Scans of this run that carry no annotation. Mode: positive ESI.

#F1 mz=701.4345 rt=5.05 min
mz = [86.0977, 95.0618, 122.0731, 150.0687, 183.1525, 211.1479, 229.1194, 229.1307, 229.1590, 235.1599, 263.1066, 263.1211, 263.1552, 342.2457, 360.2101, 439.3006, 445.3014, 473.2964]
height = [3, 8, 18, 3, 24, 9, 3, 5, 100, 27, 2, 4, 80, 3, 10, 22, 13, 40]

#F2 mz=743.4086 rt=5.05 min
mz = [148.0789, 150.1059, 175.0908, 176.0748, 190.1018, 196.1125, 218.0979, 229.1602, 235.1247, 245.1343, 273.1305, 287.1573, 434.2299, 451.2564, 594.3194, 685.3843, 707.4048, 725.4154]
height = [28, 71, 12, 35, 19, 93, 15, 94, 12, 10, 9, 20, 22, 14, 28, 33, 65, 100]

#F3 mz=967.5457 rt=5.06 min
mz = [183.1492, 184.1079, 211.1442, 212.1031, 231.1706, 244.1296, 309.1566, 324.2290, 394.2469, 413.2068, 422.2418, 427.2568, 441.3093, 535.3256, 652.4049, 737.3858, 850.4688, 967.5594]
height = [61, 12, 40, 100, 12, 22, 20, 17, 18, 11, 40, 12, 39, 20, 67, 27, 28, 41]

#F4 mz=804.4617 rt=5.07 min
mz = [110.0711, 183.1492, 211.1441, 223.1556, 229.1551, 243.1342, 251.1505, 279.1458, 326.2079, 340.1872, 348.1670, 366.1775, 392.2305, 451.2673, 471.2815, 479.2615, 689.3990, 804.4597]
height = [38, 27, 17, 6, 7, 6, 11, 6, 5, 6, 23, 100, 5, 7, 15, 53, 13, 29]

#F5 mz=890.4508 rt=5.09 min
mz = [185.1285, 195.1127, 199.1078, 213.1236, 217.1338, 221.1286, 227.1028, 229.1185, 239.1393, 245.1286, 249.1239, 326.1711, 344.1817, 364.1869, 471.2239, 491.2491, 493.2439, 588.3024]
height = [7, 4, 18, 9, 17, 4, 37, 11, 9, 9, 8, 6, 100, 4, 4, 5, 5, 44]

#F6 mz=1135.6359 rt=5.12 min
mz = [115.0864, 181.1336, 198.1236, 209.1285, 226.1188, 230.1137, 339.2029, 434.2406, 440.2509, 451.2188, 468.2452, 547.3239, 553.3345, 581.3293, 676.3656, 680.3971, 789.4485, 888.5158]
height = [10, 27, 12, 21, 92, 12, 56, 22, 11, 8, 100, 25, 11, 45, 74, 36, 91, 69]

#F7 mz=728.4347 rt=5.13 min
mz = [86.0976, 98.0614, 120.0826, 126.0568, 217.1375, 218.1407, 233.1692, 245.1331, 246.1363, 342.1877, 343.1909, 359.2224, 428.2825, 433.2534, 434.2569, 456.2771, 530.3074, 531.3101]
height = [4, 6, 13, 5, 16, 8, 4, 16, 8, 8, 9, 4, 4, 6, 8, 7, 40, 100]

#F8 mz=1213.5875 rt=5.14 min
mz = [180.1020, 217.1339, 229.1549, 244.1294, 245.1288, 286.1771, 313.1555, 341.1501, 343.1658, 353.1502, 371.1612, 383.2304, 585.2725, 615.2825, 627.3514, 967.4916, 979.4921, 997.5030]
height = [10, 12, 54, 13, 9, 17, 21, 24, 29, 12, 27, 100, 12, 17, 49, 20, 16, 24]

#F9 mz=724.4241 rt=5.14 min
mz = [126.1297, 142.0886, 154.1251, 213.0909, 230.1178, 255.1425, 255.1751, 283.1159, 283.1321, 283.1709, 329.1881, 368.2618, 396.1678, 396.1953, 396.2576, 467.3324, 495.2375, 495.3273]
height = [12, 7, 3, 2, 22, 4, 67, 3, 5, 100, 4, 2, 3, 4, 95, 7, 3, 89]

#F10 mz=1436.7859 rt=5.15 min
mz = [169.1336, 197.1285, 217.1338, 245.1288, 278.1506, 279.1711, 296.1608, 360.1918, 376.2237, 391.2350, 441.2499, 473.2755, 544.2796, 572.3441, 599.3182, 617.3287, 698.3856, 716.3954]
height = [20, 16, 13, 11, 13, 7, 4, 4, 24, 5, 5, 82, 16, 100, 11, 6, 19, 6]

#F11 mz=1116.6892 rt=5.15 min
mz = [120.0807, 126.0549, 169.1336, 197.1286, 217.1339, 245.1288, 279.1709, 294.1819, 342.1814, 360.1918, 376.2236, 413.2552, 441.2500, 473.2754, 572.3438]
height = [4, 3, 23, 19, 11, 10, 6, 3, 3, 4, 24, 2, 4, 77, 100]

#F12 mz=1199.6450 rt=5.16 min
mz = [155.0811, 183.1488, 217.1334, 230.1136, 245.1287, 252.1347, 337.2237, 338.2266, 365.2185, 366.2216, 594.3253, 595.3285, 596.3313, 838.4467, 839.4482, 840.4526, 972.5406, 1003.5139]
height = [42, 63, 32, 61, 20, 26, 100, 44, 74, 37, 91, 88, 47, 23, 35, 44, 51, 26]

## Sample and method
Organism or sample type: Escherichia coli
Acquired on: Orbitrap ID-X
Sample: extract: XAD resin; method: Orbitrap ID-X LC-MS/MS; medium: LB
Project: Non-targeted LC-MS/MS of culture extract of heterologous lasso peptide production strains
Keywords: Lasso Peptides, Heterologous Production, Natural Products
